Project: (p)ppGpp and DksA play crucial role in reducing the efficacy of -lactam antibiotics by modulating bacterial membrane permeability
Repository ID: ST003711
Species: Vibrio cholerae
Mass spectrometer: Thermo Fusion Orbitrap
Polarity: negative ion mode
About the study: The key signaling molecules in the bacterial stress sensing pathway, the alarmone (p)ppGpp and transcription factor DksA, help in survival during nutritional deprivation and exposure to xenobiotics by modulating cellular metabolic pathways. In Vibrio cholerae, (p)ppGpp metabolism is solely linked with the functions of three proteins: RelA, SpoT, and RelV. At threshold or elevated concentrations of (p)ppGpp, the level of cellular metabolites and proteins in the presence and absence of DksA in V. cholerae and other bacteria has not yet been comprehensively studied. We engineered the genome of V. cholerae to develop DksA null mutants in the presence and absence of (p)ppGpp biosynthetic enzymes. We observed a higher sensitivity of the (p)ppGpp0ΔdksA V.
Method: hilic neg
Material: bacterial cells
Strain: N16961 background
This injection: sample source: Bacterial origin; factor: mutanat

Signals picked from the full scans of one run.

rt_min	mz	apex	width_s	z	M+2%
10.01	125.8998	4.9e3	60	-	-
10.03	147.0297	5.0e3	101	-	-
10.06	123.9019	1.1e4	428	-	-
10.06	452.8365	9.9e3	212	-	-
10.06	180.8399	8.6e3	25	-	-
10.09	410.8264	5.2e3	69	-	-
10.09	257.2399	5.0e3	81	-	-
10.15	280.8876	8.8e3	318	-	-
10.18	98.9667	5.2e4	11	-	-
10.18	352.2132	5.7e3	138	-	-
10.18	450.8963	4.7e3	30	-	-
10.21	530.7926	5.1e3	32	-	-
10.24	122.0246	5.2e4	14	-	-
10.24	390.2946	5.6e3	221	-	-
10.24	178.9726	5.2e3	25	-	-
10.30	180.8399	8.6e3	14	-	-
10.30	346.8461	6.4e3	103	-	-
10.30	125.9000	5.8e3	35	-	-
10.30	604.7827	4.9e3	74	-	-
10.30	117.9546	4.9e3	133	-	-
10.30	510.8601	4.9e3	30	-	-
10.33	648.7910	5.9e3	57	-	-
10.39	402.7556	4.9e3	66	-	-
10.42	221.0667	5.1e3	262	-	-
10.45	122.0246	5.2e4	19	-	-
10.45	157.0869	3.5e4	370	-	-
10.45	376.9637	5.1e3	115	-	-
10.45	164.0352	4.6e3	34	-	-
10.48	98.9667	5.0e4	19	-	-
10.48	269.2488	7.1e3	235	-	-
10.48	320.7469	5.6e3	97	-	-
10.48	508.7458	5.2e3	51	-	-
10.48	295.2029	4.7e3	12	-	-
10.51	90.9356	7.4e3	89	-	-
10.54	127.0011	4.2e4	57	-	-
10.54	388.9128	5.5e3	42	-	-
10.54	133.9496	5.2e3	65	-	-
10.57	506.7481	6.1e3	366	-	-
10.57	622.7498	5.8e3	99	-	-
10.57	213.1860	5.1e3	37	-	-
